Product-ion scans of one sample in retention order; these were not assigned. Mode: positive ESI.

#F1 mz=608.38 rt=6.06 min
196.68[30]
196.72[105]
196.76[89]
196.80[356]
196.83[41]
196.85[78]
196.88[97]
202.14[149]
202.23[572]
202.31[152]
221.61[999]
221.68[32]
294.27[478]
309.19[42]
312.12[31]
332.02[187]
353.22[37]
360.86[34]
361.05[34]
363.93[34]
397.25[30]
503.30[68]
547.33[79]
562.06[33]
562.44[31]
563.21[33]
563.99[50]
564.36[35]

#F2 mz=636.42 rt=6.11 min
184.20[41]
196.72[101]
196.75[74]
196.80[330]
196.85[52]
196.88[109]
202.14[148]
202.23[569]
202.31[144]
221.59[46]
221.61[999]
221.64[52]
249.96[28]
294.24[160]
294.27[430]
312.12[40]
332.02[172]
360.45[34]
360.85[35]
361.05[31]
521.24[32]
562.05[35]
562.43[37]
563.21[29]
563.98[54]
564.37[33]
591.36[287]
597.75[27]

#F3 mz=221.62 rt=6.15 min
54.40[23]
68.98[23]
71.70[24]
73.56[26]
73.58[146]
83.01[55]
87.44[38]
87.47[61]
89.12[23]
89.91[23]
140.99[23]
146.98[24]
154.49[23]
158.45[27]
196.68[29]
196.70[25]
196.72[95]
196.75[82]
196.80[329]
196.83[31]
196.85[75]
196.88[113]
196.90[30]
201.38[25]
202.14[160]
202.22[581]
202.30[142]
221.62[999]

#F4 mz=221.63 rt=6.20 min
60.05[23]
60.46[26]
64.14[24]
68.05[22]
73.58[156]
83.01[68]
87.47[64]
98.03[34]
184.12[28]
196.72[106]
196.80[345]
196.88[90]
202.14[137]
202.22[578]
202.30[130]
221.58[32]
221.63[999]

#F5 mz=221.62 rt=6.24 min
51.77[24]
66.90[21]
70.27[25]
73.57[148]
83.01[73]
87.47[70]
87.49[30]
138.04[20]
168.99[25]
183.39[24]
184.19[48]
196.72[113]
196.80[335]
196.88[86]
202.14[155]
202.22[575]
221.63[999]

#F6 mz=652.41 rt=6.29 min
169.95[27]
175.92[26]
183.96[32]
194.02[25]
196.72[91]
196.75[64]
196.80[334]
196.85[46]
196.88[99]
202.14[139]
202.22[564]
202.31[143]
221.61[35]
221.63[999]
294.19[41]
294.31[324]
294.33[293]
312.12[39]
332.04[188]
353.22[51]
360.83[40]
361.03[35]
400.15[27]
560.85[25]
563.94[63]
568.97[24]
591.36[49]
634.22[27]

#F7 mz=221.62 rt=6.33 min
73.58[67]
73.58[125]
73.59[69]
83.01[69]
87.44[30]
87.45[24]
87.47[60]
87.49[49]
100.14[27]
101.04[28]
102.62[24]
116.09[28]
122.87[28]
183.96[27]
193.76[24]
196.70[44]
196.72[99]
196.75[86]
196.80[327]
196.83[37]
196.85[60]
196.88[110]
202.14[166]
202.23[568]
202.25[32]
202.31[158]
221.62[999]
221.66[27]

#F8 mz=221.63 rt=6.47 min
67.74[25]
73.56[35]
73.57[186]
83.01[58]
87.44[31]
87.45[36]
87.47[64]
100.37[25]
100.91[26]
118.00[26]
124.43[25]
140.45[24]
183.97[27]
184.11[39]
189.82[26]
196.66[25]
196.72[100]
196.75[70]
196.80[325]
196.85[78]
196.88[91]
202.14[152]
202.22[570]
202.31[153]
202.58[26]
211.86[25]
217.66[25]
221.63[999]

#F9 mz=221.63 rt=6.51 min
73.03[22]
73.58[152]
73.59[41]
82.44[26]
83.01[53]
86.61[27]
87.47[82]
87.49[37]
90.07[22]
90.64[29]
104.52[28]
126.23[26]
140.89[30]
169.02[25]
184.19[40]
184.73[27]
196.68[32]
196.73[91]
196.76[73]
196.81[320]
196.83[50]
196.85[68]
196.88[97]
202.14[151]
202.22[577]
202.30[161]
221.63[999]
221.67[29]

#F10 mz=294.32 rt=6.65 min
83.01[42]
87.44[36]
87.47[68]
89.98[23]
90.50[27]
91.79[25]
120.21[23]
120.64[25]
147.72[30]
157.34[24]
183.32[25]
183.39[29]
183.97[27]
196.70[32]
196.72[115]
196.75[80]
196.77[31]
196.80[325]
196.85[56]
196.88[118]
202.14[162]
202.22[585]
202.30[152]
204.94[24]
206.44[29]
221.63[999]
255.27[23]
294.33[450]

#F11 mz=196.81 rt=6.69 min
53.48[93]
54.04[70]
55.41[516]
58.98[77]
63.01[67]
73.58[538]
74.58[86]
76.07[72]
77.72[79]
81.68[80]
83.01[180]
83.64[85]
87.45[106]
87.47[162]
87.49[114]
122.49[82]
142.77[80]
169.11[78]
171.48[82]
184.12[102]
196.71[96]
196.73[287]
196.76[273]
196.77[102]
196.81[999]
196.86[193]
196.89[371]

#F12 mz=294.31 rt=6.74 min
72.88[24]
73.58[171]
83.01[66]
85.51[26]
87.45[36]
87.46[40]
87.47[54]
87.49[52]
88.96[25]
119.90[24]
135.78[25]
140.99[26]
141.04[31]
167.18[24]
196.71[33]
196.73[92]
196.76[98]
196.78[32]
196.81[332]
196.85[54]
196.89[127]
196.90[30]
196.97[35]
202.14[155]
202.23[570]
202.31[135]
221.63[999]
294.31[481]

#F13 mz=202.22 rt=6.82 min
55.41[294]
73.42[44]
73.58[307]
77.25[52]
83.01[98]
87.45[70]
87.47[115]
87.49[63]
90.09[47]
96.30[43]
106.08[48]
108.91[50]
147.26[49]
163.99[48]
182.40[48]
183.77[46]
183.98[53]
196.68[75]
196.71[55]
196.73[173]
196.76[153]
196.81[584]
196.86[141]
196.89[192]
196.91[67]
202.14[246]
202.23[999]
202.31[268]

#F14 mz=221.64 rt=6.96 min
73.58[168]
81.22[26]
83.01[60]
87.45[50]
87.47[81]
87.48[27]
87.49[40]
89.92[22]
103.84[28]
109.42[24]
119.72[25]
123.25[26]
126.64[29]
128.04[27]
173.08[25]
184.13[33]
184.20[31]
196.68[33]
196.73[101]
196.76[67]
196.81[340]
196.86[60]
196.89[93]
202.14[158]
202.22[580]
202.30[142]
211.96[23]
221.64[999]

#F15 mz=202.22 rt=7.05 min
55.04[42]
55.41[280]
68.39[48]
72.03[43]
73.57[280]
81.87[46]
83.02[95]
85.12[45]
87.45[63]
87.47[140]
87.48[47]
111.26[50]
119.16[49]
121.32[50]
124.63[49]
141.01[54]
163.34[48]
196.68[61]
196.71[74]
196.73[186]
196.76[164]
196.81[590]
196.86[129]
196.89[180]
196.90[55]
202.14[272]
202.23[999]
202.31[283]

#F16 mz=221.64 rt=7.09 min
56.02[21]
56.85[26]
64.93[24]
73.58[124]
83.01[57]
85.12[26]
87.08[23]
87.45[28]
87.47[58]
90.09[25]
113.30[25]
147.71[27]
157.15[25]
196.73[109]
196.81[336]
196.89[92]
202.14[158]
202.23[559]
202.31[142]
221.64[999]

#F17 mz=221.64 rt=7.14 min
58.65[25]
73.57[177]
76.52[25]
83.01[50]
86.93[25]
87.44[44]
87.47[66]
87.49[33]
97.14[28]
104.96[25]
132.68[27]
138.03[40]
140.21[29]
183.77[41]
183.84[26]
196.68[32]
196.72[106]
196.76[77]
196.80[324]
196.83[46]
196.85[63]
196.88[100]
202.06[39]
202.14[152]
202.22[559]
202.31[158]
221.64[999]
221.67[28]

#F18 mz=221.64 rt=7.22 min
54.04[30]
73.57[163]
83.01[53]
87.47[67]
87.97[24]
90.24[28]
92.66[26]
136.84[24]
141.78[25]
151.09[23]
184.20[41]
196.73[97]
196.81[330]
196.89[111]
202.23[583]
221.64[999]

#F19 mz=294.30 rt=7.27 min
73.57[42]
73.58[146]
74.59[25]
83.01[61]
87.47[65]
87.49[42]
97.26[21]
144.35[23]
157.44[27]
159.82[24]
183.55[36]
183.79[24]
184.20[32]
196.73[96]
196.76[80]
196.81[332]
196.83[34]
196.86[54]
196.89[112]
202.14[146]
202.23[564]
202.31[167]
217.41[29]
221.63[999]
285.08[22]
294.32[465]
294.36[50]
294.39[36]

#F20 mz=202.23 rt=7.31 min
55.41[285]
59.71[49]
73.57[233]
82.02[47]
83.01[111]
87.45[59]
87.47[104]
102.04[36]
106.54[51]
120.07[46]
138.02[43]
138.99[52]
171.46[48]
184.13[54]
196.68[74]
196.73[175]
196.80[574]
196.88[175]
197.80[40]
202.23[999]

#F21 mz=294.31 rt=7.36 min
70.51[23]
73.57[166]
83.01[59]
86.84[23]
87.47[65]
161.37[28]
168.61[24]
195.25[22]
196.73[91]
196.81[345]
196.89[87]
202.23[568]
202.31[152]
221.64[999]
286.17[26]
294.29[477]

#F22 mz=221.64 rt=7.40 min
51.96[21]
72.55[27]
73.57[108]
83.01[66]
87.47[60]
88.95[25]
105.47[27]
133.15[26]
174.94[23]
184.14[32]
196.72[113]
196.80[351]
196.88[111]
202.23[566]
207.03[27]
221.36[29]
221.65[999]

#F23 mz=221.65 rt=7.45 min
50.17[24]
54.04[25]
70.07[24]
73.57[33]
73.57[69]
73.58[132]
74.59[25]
83.01[63]
87.45[33]
87.47[56]
87.50[31]
114.29[27]
119.92[26]
139.20[25]
154.95[24]
180.30[25]
184.21[34]
196.73[99]
196.76[85]
196.81[322]
196.86[56]
196.89[121]
202.05[27]
202.14[149]
202.23[557]
202.31[138]
221.58[40]
221.64[999]

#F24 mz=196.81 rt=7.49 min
53.21[64]
55.41[428]
65.58[60]
73.58[427]
78.09[81]
78.19[70]
83.01[239]
87.45[96]
87.46[99]
87.47[156]
87.50[99]
95.96[65]
113.36[62]
122.15[76]
123.05[75]
129.25[66]
151.69[76]
184.14[94]
188.81[76]
194.23[69]
196.73[225]
196.76[244]
196.81[999]
196.86[194]
196.89[327]
196.94[63]

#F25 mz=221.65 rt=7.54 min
53.38[26]
67.62[25]
73.58[151]
83.01[56]
87.47[68]
122.13[25]
127.03[23]
138.03[24]
141.01[29]
179.17[26]
183.42[23]
184.14[36]
196.73[99]
196.81[311]
196.85[54]
196.89[97]
202.23[560]
221.65[999]

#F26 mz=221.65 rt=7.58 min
70.93[32]
73.06[22]
73.57[120]
74.60[32]
75.10[24]
78.32[27]
82.04[25]
83.01[51]
87.47[61]
142.04[26]
168.21[25]
183.56[31]
184.14[33]
196.73[107]
196.81[349]
196.89[104]
202.14[166]
202.22[575]
221.65[999]

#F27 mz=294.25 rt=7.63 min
73.56[149]
83.02[47]
85.26[29]
87.47[53]
87.49[38]
145.80[29]
171.88[27]
183.57[27]
183.99[25]
184.00[31]
184.22[29]
196.71[36]
196.73[111]
196.76[69]
196.81[329]
196.86[64]
196.89[102]
196.91[25]
196.97[29]
202.06[33]
202.14[152]
202.23[582]
202.31[149]
204.04[25]
221.64[999]
237.30[26]
294.25[486]
294.28[44]

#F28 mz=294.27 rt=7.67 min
73.57[68]
73.57[118]
83.01[52]
87.45[34]
87.47[60]
87.52[24]
96.22[23]
99.41[24]
130.26[25]
147.72[22]
151.10[25]
184.15[33]
184.23[34]
196.73[94]
196.76[76]
196.81[334]
196.85[56]
196.89[98]
202.06[30]
202.14[142]
202.22[566]
202.31[129]
221.64[999]
223.05[26]
228.12[22]
281.82[27]
294.25[103]
294.28[435]

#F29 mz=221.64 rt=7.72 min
65.71[26]
73.58[131]
83.01[56]
87.47[74]
96.13[21]
111.89[28]
123.33[27]
124.80[27]
147.90[25]
153.94[27]
194.91[23]
196.81[336]
196.90[93]
198.55[30]
202.14[146]
202.22[595]
221.64[999]

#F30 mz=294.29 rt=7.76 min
71.00[25]
73.56[58]
73.57[146]
83.01[56]
83.75[24]
87.45[33]
87.46[24]
87.47[61]
153.11[25]
183.51[37]
196.71[40]
196.73[101]
196.76[90]
196.78[29]
196.81[321]
196.86[66]
196.89[108]
202.09[31]
202.14[154]
202.23[558]
202.31[138]
221.65[999]
228.80[24]
233.61[28]
250.71[25]
294.23[87]
294.26[472]
294.35[36]

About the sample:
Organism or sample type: Actinomycetes
Preparation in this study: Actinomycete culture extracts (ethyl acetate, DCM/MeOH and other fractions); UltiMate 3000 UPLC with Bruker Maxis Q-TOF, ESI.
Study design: Actinomycete strains were extracted with different solvents and profiled by LC-MS/MS to mine peptides and other novel compounds. The design compares extracts of several strains and extraction fractions.
Title: T ISH SEVEN STRAIN MODELLING
Accession: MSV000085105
